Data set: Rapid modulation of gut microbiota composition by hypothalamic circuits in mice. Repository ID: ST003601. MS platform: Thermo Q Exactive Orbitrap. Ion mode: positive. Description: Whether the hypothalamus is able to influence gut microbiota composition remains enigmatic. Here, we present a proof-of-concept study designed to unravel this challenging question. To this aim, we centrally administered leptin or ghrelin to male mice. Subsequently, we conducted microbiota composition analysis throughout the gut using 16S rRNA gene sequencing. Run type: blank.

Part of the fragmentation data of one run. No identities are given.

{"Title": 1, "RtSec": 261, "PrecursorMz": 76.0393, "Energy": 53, "peakList": [[52.7626, 46], [58.0655, 100], [70.8908, 52]]}

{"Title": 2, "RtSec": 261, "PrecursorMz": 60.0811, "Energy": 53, "peakList": [[60.0447, 11], [60.0811, 100]]}

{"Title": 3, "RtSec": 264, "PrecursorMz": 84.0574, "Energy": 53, "peakList": [[53.0025, 60], [56.0498, 100]]}

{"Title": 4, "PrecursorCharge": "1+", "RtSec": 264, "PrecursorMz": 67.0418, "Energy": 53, "peakList": [[66.0342, 87], [67.0293, 100]]}

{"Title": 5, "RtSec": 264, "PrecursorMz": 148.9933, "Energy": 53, "peakList": [[51.8183, 51], [52.2610, 65], [60.2740, 68], [91.9775, 71], [92.0037, 100], [131.5061, 70]]}

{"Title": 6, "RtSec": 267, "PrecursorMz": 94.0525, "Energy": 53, "peakList": [[54.8416, 78], [59.4352, 100], [79.4629, 78], [84.7551, 87], [87.6034, 84]]}

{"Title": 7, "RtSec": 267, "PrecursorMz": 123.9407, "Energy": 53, "peakList": [[59.0681, 38], [77.0914, 100], [96.0638, 27], [99.1110, 25], [106.0659, 28]]}

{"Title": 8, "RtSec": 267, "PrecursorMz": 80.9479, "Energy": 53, "peakList": [[53.9978, 52], [54.0342, 100]]}

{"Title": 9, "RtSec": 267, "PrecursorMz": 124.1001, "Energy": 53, "peakList": [[59.0678, 27], [77.0912, 100], [83.0602, 24]]}

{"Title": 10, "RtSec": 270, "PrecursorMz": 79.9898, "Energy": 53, "peakList": [[60.3373, 100], [74.1719, 98]]}

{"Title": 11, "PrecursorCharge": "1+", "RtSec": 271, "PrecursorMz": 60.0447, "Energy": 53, "peakList": [[53.0104, 100]]}

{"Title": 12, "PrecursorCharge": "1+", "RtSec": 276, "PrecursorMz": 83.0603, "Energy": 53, "peakList": [[68.8920, 21], [83.0607, 100]]}

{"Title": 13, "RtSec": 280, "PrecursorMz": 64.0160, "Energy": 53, "peakList": [[55.0250, 62], [62.3448, 49], [64.0183, 100]]}

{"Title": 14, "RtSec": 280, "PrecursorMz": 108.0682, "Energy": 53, "peakList": [[62.0664, 27], [62.9998, 100], [101.0506, 28]]}

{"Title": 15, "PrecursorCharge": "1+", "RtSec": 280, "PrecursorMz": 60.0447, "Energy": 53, "peakList": [[60.0447, 10], [60.0811, 100]]}

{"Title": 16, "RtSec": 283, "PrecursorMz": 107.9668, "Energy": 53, "peakList": [[50.5274, 29], [62.9999, 100], [66.8325, 32], [67.1456, 29], [78.1913, 35]]}

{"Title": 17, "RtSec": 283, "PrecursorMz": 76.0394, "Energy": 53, "peakList": [[58.0654, 100]]}

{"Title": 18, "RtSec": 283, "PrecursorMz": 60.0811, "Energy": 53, "peakList": [[55.0652, 1], [60.0811, 100]]}

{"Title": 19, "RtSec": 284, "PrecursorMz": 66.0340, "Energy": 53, "peakList": [[59.4543, 5], [66.0341, 100]]}

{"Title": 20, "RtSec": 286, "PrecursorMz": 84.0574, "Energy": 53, "peakList": [[56.0497, 100]]}

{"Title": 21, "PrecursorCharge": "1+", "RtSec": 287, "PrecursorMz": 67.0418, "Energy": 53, "peakList": [[55.2879, 100], [56.5022, 93]]}

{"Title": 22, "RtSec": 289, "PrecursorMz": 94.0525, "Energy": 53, "peakList": [[52.0185, 100], [80.0542, 67], [92.0038, 62], [94.0526, 100]]}

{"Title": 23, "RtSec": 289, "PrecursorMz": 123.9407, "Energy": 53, "peakList": [[51.8976, 21], [59.0681, 47], [77.0915, 100], [83.0603, 30], [92.0040, 30]]}

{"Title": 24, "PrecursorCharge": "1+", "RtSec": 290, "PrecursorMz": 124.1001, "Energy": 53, "peakList": [[59.0235, 18], [59.0681, 44], [77.0915, 100]]}

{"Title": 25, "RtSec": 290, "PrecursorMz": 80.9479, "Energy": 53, "peakList": [[53.9978, 48], [54.0342, 100]]}

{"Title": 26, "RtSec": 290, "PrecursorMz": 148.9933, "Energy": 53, "peakList": [[75.9707, 80], [79.3393, 91], [88.1452, 100], [95.8836, 90]]}

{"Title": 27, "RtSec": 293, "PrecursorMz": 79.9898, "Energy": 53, "peakList": [[59.6439, 81], [60.1119, 84], [69.8024, 100], [73.2932, 82], [76.3004, 80]]}

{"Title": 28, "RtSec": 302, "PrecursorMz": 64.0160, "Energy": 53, "peakList": [[52.0114, 47], [64.0184, 100]]}

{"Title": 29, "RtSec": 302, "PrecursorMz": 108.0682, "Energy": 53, "peakList": [[62.9999, 100], [82.1026, 49], [103.1357, 50]]}

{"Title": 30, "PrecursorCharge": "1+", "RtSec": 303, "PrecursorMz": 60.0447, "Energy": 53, "peakList": [[53.0686, 5], [56.9592, 6], [60.0447, 100]]}

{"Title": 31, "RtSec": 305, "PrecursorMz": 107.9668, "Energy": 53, "peakList": [[62.9999, 100], [69.0859, 34], [71.9008, 35]]}

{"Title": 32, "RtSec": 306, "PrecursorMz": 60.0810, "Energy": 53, "peakList": [[60.0447, 9], [60.0811, 100]]}

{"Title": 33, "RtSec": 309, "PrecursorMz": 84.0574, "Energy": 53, "peakList": [[53.0026, 42], [56.0498, 100]]}

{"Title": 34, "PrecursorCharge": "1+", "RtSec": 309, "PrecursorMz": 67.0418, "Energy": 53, "peakList": [[53.0180, 96], [55.3222, 100], [62.5902, 86], [63.7083, 83]]}

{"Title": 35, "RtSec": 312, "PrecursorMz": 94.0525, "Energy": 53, "peakList": [[52.0184, 100], [52.9340, 56], [52.9501, 60], [92.0040, 80]]}

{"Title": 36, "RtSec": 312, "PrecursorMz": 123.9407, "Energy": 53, "peakList": [[77.0914, 100], [79.0544, 29], [82.8772, 19], [83.0604, 26]]}

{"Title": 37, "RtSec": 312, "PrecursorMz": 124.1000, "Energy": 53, "peakList": [[52.9891, 25], [59.0679, 30], [69.0278, 26], [77.0914, 100], [105.9644, 28]]}

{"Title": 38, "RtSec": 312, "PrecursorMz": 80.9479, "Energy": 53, "peakList": [[53.9978, 52], [54.0342, 100], [67.0293, 2]]}

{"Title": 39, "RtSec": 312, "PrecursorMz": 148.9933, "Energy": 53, "peakList": [[56.2010, 59], [56.4443, 70], [64.2174, 71], [72.6895, 100], [74.4314, 85], [95.6534, 85], [98.4219, 100], [120.4748, 92]]}

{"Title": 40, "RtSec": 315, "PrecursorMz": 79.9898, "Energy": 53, "peakList": [[74.2907, 100]]}

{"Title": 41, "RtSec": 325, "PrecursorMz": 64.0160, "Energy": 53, "peakList": [[55.0730, 59], [64.0184, 100]]}

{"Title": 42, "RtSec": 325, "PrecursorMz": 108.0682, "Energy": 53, "peakList": [[53.0222, 27], [63.0000, 100], [74.0923, 32], [103.1219, 34], [103.1297, 32]]}

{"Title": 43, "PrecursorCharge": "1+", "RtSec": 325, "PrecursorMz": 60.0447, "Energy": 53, "peakList": [[53.9366, 4], [60.0447, 100]]}

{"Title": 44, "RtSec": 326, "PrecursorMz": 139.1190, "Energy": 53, "peakList": [[92.0013, 49], [92.1106, 100], [93.0452, 37], [98.0607, 52], [121.0400, 72], [133.9649, 21], [134.9170, 20]]}

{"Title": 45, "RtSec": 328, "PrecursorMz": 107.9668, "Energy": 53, "peakList": [[62.9998, 100], [63.9946, 24], [102.0872, 35]]}

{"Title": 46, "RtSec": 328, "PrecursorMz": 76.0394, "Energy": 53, "peakList": [[50.0766, 33], [54.6329, 37], [56.0641, 36], [58.0655, 100], [64.2945, 34], [65.3174, 40], [68.0707, 45], [70.9866, 37]]}

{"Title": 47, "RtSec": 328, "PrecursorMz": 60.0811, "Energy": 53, "peakList": [[52.0455, 1], [60.0811, 100]]}

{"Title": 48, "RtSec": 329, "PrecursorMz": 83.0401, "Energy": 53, "peakList": [[50.3214, 68], [55.9175, 74], [59.4888, 100], [63.1410, 73], [63.2287, 75], [66.5464, 75], [74.0963, 81]]}

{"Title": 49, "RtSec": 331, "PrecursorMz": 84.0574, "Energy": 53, "peakList": [[55.9711, 31], [56.0500, 100]]}

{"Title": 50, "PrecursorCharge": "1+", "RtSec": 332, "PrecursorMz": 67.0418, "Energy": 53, "peakList": [[66.0341, 96], [67.0293, 100]]}

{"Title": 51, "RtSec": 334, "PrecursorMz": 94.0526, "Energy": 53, "peakList": [[53.6249, 78], [55.1836, 93], [59.1005, 81], [63.1381, 86], [80.1766, 84], [92.0023, 100]]}

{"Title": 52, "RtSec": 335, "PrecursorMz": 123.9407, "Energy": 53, "peakList": [[59.0680, 44], [77.0912, 100], [81.0811, 19], [83.0604, 26], [92.0044, 35]]}

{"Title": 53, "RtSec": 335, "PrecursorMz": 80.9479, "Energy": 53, "peakList": [[53.9979, 50], [54.0342, 100]]}

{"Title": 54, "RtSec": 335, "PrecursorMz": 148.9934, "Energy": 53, "peakList": [[75.4646, 89], [87.3875, 100], [109.4767, 95], [119.6226, 90]]}

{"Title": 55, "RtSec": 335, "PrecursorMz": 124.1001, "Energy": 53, "peakList": [[50.9470, 28], [77.0916, 100], [79.0543, 37], [83.0604, 37]]}

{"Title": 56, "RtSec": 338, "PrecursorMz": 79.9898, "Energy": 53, "peakList": [[51.2181, 97], [55.9381, 100]]}

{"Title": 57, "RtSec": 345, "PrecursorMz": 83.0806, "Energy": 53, "peakList": [[56.0497, 85], [73.8783, 41], [74.0964, 100]]}

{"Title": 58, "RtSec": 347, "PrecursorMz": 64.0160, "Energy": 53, "peakList": [[51.9471, 54], [56.7091, 52], [61.8744, 60], [64.0184, 100]]}

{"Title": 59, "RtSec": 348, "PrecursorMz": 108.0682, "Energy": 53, "peakList": [[62.9998, 100], [92.0012, 65]]}

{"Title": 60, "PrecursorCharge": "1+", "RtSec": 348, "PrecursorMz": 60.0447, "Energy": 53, "peakList": [[60.0447, 16], [60.0811, 100]]}

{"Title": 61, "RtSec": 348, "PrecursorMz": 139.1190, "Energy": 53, "peakList": [[91.9995, 52], [92.0051, 54], [92.1105, 60], [93.0448, 53], [98.0599, 58], [121.0398, 100]]}

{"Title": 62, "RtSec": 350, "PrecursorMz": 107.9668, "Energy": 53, "peakList": [[62.9998, 100], [65.0387, 49]]}

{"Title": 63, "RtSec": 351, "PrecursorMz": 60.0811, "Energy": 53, "peakList": [[60.0447, 13], [60.0811, 100]]}

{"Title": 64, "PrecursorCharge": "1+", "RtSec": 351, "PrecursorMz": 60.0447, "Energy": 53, "peakList": [[57.9003, 100]]}

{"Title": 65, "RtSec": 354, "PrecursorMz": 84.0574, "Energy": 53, "peakList": [[53.0026, 41], [56.0498, 100]]}

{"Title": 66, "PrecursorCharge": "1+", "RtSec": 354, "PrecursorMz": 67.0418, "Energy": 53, "peakList": [[53.5402, 100]]}

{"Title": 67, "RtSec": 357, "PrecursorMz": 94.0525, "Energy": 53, "peakList": [[52.0185, 100], [53.5528, 27]]}

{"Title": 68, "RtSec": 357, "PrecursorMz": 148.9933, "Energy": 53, "peakList": [[59.1860, 74], [72.7439, 83], [91.5143, 81], [105.3310, 89], [132.0036, 100]]}

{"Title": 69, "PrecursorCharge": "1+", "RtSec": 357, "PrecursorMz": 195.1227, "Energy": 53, "peakList": [[54.9154, 27], [89.0597, 100], [89.2985, 33], [135.6096, 30]]}

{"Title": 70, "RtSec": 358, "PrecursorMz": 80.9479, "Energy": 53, "peakList": [[53.9979, 48], [54.0342, 100], [67.0293, 2]]}

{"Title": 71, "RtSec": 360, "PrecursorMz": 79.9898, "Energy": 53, "peakList": [[51.3401, 64], [59.1613, 75], [60.0322, 79], [67.9527, 100]]}

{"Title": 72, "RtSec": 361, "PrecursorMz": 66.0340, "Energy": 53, "peakList": [[66.0341, 100]]}

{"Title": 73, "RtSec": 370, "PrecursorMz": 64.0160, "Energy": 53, "peakList": [[51.4036, 60], [51.4582, 79], [60.6504, 88], [61.3331, 83], [64.0184, 100]]}

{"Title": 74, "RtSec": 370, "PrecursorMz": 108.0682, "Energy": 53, "peakList": [[62.9998, 100], [67.0419, 44], [86.0677, 32]]}

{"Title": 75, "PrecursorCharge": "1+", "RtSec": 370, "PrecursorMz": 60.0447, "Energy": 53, "peakList": [[60.0447, 17], [60.0811, 100]]}

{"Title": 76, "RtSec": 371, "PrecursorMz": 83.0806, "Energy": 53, "peakList": [[58.2465, 96], [64.1792, 94], [64.3783, 85], [64.9277, 100], [70.0608, 84], [70.5205, 83], [74.6398, 90], [75.6409, 80]]}

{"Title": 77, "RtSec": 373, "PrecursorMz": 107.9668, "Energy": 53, "peakList": [[62.9998, 100], [67.0419, 52], [91.9999, 52], [102.0739, 44]]}

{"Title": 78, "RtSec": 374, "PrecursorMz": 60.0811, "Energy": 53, "peakList": [[57.0711, 1], [60.0811, 100]]}

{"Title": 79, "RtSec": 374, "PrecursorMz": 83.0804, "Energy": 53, "peakList": [[51.2081, 93], [51.2110, 100], [51.3879, 79]]}

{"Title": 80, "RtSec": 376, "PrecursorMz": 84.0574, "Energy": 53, "peakList": [[53.0026, 100], [56.0499, 92]]}

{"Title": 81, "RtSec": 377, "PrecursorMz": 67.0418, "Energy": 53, "peakList": [[50.2072, 100]]}

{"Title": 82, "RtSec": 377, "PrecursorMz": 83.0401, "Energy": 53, "peakList": [[53.9136, 91], [58.9753, 91], [62.9479, 100]]}

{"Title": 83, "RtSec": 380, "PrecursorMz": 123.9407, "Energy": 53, "peakList": [[59.0678, 50], [68.8885, 23], [77.0911, 100], [83.0603, 45], [94.9797, 24], [120.9897, 25]]}

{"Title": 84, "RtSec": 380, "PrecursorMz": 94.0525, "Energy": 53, "peakList": [[52.0185, 100], [68.2842, 58]]}

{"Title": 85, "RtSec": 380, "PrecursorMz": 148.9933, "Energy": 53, "peakList": [[55.1323, 87], [64.9375, 79], [66.5030, 76], [67.9667, 78], [131.1050, 100]]}

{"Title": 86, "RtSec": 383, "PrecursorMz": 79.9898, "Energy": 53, "peakList": [[80.0496, 100]]}

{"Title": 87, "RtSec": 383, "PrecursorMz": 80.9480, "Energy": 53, "peakList": [[53.9979, 47], [54.0342, 100]]}

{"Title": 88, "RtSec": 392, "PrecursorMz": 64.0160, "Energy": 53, "peakList": [[53.0786, 34], [53.7147, 37], [58.1771, 37], [59.0163, 44], [59.4644, 46], [60.0264, 38], [64.0185, 100]]}

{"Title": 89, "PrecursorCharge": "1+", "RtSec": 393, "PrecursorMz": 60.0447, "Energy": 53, "peakList": [[60.0447, 31], [60.0811, 100]]}

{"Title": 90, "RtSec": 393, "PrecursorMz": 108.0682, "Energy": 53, "peakList": [[60.9940, 40], [63.0000, 100], [67.0292, 42], [76.0865, 40], [99.0410, 45]]}

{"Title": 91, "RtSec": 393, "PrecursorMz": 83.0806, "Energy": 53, "peakList": [[63.9381, 89], [73.0154, 100], [75.8735, 91]]}

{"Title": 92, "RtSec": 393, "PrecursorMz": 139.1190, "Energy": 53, "peakList": [[56.0301, 24], [92.1104, 100], [98.0604, 37], [121.0397, 71], [139.1221, 30]]}

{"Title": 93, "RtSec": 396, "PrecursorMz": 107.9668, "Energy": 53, "peakList": [[62.9999, 100], [75.8935, 36]]}

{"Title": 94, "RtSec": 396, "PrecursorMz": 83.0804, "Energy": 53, "peakList": [[54.5964, 77], [75.1533, 85], [75.7428, 100], [81.2026, 87]]}

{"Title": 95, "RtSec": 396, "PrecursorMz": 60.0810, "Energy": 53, "peakList": [[60.0447, 28], [60.0811, 100]]}

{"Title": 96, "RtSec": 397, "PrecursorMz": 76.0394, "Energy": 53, "peakList": [[50.6886, 30], [58.0655, 100], [62.0994, 31], [66.6691, 30], [71.6018, 38]]}

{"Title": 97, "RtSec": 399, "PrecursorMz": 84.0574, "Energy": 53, "peakList": [[53.0025, 100], [56.0499, 79]]}

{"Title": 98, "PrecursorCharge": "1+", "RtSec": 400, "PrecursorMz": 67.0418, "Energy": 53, "peakList": [[66.0340, 97], [67.0293, 100], [67.0418, 19]]}

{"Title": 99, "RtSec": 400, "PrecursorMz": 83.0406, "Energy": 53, "peakList": [[62.2285, 86], [67.1165, 89], [70.1543, 85], [74.0967, 97], [74.9000, 100], [80.6217, 91]]}

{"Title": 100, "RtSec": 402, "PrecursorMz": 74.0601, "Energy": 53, "peakList": [[56.0499, 1], [74.0602, 100]]}
